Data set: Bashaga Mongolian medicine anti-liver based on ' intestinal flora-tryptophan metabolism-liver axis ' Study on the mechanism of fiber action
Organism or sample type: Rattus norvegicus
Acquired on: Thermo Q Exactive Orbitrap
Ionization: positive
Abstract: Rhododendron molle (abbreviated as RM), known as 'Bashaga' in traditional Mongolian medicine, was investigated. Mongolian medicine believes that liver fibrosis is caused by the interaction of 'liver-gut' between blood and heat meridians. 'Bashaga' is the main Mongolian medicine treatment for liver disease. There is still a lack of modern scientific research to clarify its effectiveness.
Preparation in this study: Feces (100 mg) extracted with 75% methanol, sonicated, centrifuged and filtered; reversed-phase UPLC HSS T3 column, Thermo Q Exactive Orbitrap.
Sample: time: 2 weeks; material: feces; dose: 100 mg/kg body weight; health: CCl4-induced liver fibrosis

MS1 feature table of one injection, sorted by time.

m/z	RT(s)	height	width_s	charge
123.0919	638	1.9e5	19	-
540.5346	640	1.9e6	11	1
425.3411	640	1.4e6	11	1
738.4904	640	1.4e6	26	2
762.9814	640	1.2e6	24	2
740.9684	640	1.1e6	21	2
140.9956	640	8.2e5	60	-
718.9555	640	6.7e5	26	2
831.9992	640	5.9e5	26	-
383.3669	640	5.2e5	13	-
743.4453	640	5.0e5	26	2
142.9911	640	3.9e5	32	-
655.4492	640	3.9e5	15	-
573.4503	640	3.8e5	17	-
674.9290	640	3.7e5	13	2
721.4331	640	3.7e5	19	-
188.9785	640	3.5e5	49	-
200.2526	640	3.2e5	15	-
228.0073	640	3.1e5	64	-
214.2529	640	2.2e5	21	-
167.9820	640	2.0e5	15	-
469.3288	642	2.0e6	11	1
138.9953	642	9.8e5	67	-
152.9948	642	9.3e5	47	-
179.9854	642	6.6e5	77	-
381.3148	642	6.2e5	9	-
574.3869	642	5.6e5	13	-
787.4723	642	5.0e5	24	-
142.9836	642	4.9e5	45	-
672.4518	642	3.7e5	28	-
180.9897	642	3.3e5	41	-
224.0115	642	2.9e5	30	-
167.9862	642	2.2e5	22	-
397.3462	644	2.1e6	11	1
356.3156	644	1.8e6	6	1
109.0227	644	1.8e6	58	-
372.3468	644	1.5e6	9	-
223.9882	644	1.2e6	86	-
552.3739	644	1.0e6	9	-
191.1065	644	9.6e5	9	-
196.0168	644	8.5e5	56	-
378.3341	644	7.3e5	11	-
457.3305	644	5.7e5	15	-
497.3231	644	5.2e5	13	-
379.3361	644	4.7e5	19	-
696.9424	644	4.7e5	21	2
555.3524	644	4.4e5	15	-
498.3268	644	3.0e5	15	-
135.0805	644	2.8e5	11	-
530.3608	647	1.0e6	13	-
463.2815	647	9.7e5	9	-
280.2349	647	3.8e5	26	-
110.5188	647	3.8e5	56	-
613.9006	647	3.8e5	17	2
734.5766	647	3.7e5	11	-
186.2217	647	2.3e5	37	-
313.2734	649	2.1e6	8	-
611.9250	649	6.8e5	21	-
469.2925	649	5.6e5	15	-
306.2790	649	5.5e5	15	-
354.2999	649	4.8e5	15	-
510.8255	649	4.8e5	11	2
756.5561	649	3.0e5	13	-
399.3617	649	2.7e5	11	-
585.4142	651	2.1e6	6	1
405.3511	651	2.1e6	9	-
589.4096	651	2.0e6	24	2
391.3203	651	1.7e6	9	-
217.1950	651	1.6e6	9	-
305.2472	651	1.5e6	19	-
163.9905	651	1.4e6	64	-
476.2894	651	9.3e5	9	-
591.8875	651	7.0e5	26	2
954.6350	651	5.9e5	17	-
633.4354	651	5.8e5	28	-
153.0109	651	4.8e5	64	-
475.2848	651	4.8e5	19	-
155.9935	651	4.6e5	67	-
647.4832	651	4.3e5	17	-
365.3201	651	4.0e5	11	-
133.1012	651	3.9e5	17	-
121.0650	651	2.2e5	15	-
451.3178	653	1.3e6	13	-
569.8748	653	1.1e6	19	2
411.3257	653	1.1e6	9	-
910.6096	653	9.4e5	11	1
221.0119	653	3.8e5	45	-
136.0215	655	1.9e6	56	-
547.8620	655	1.9e6	15	2
473.3622	655	1.5e6	13	-
567.8994	655	1.5e6	19	-
866.5825	655	1.2e6	15	1
381.2044	655	1.1e6	13	-
394.3310	655	9.8e5	9	-
485.3235	655	9.5e5	15	-
481.2924	655	7.2e5	13	-
871.5367	655	7.2e5	13	-
130.1637	655	6.4e5	109	-
465.3340	655	5.8e5	9	-
312.2610	655	4.3e5	24	-
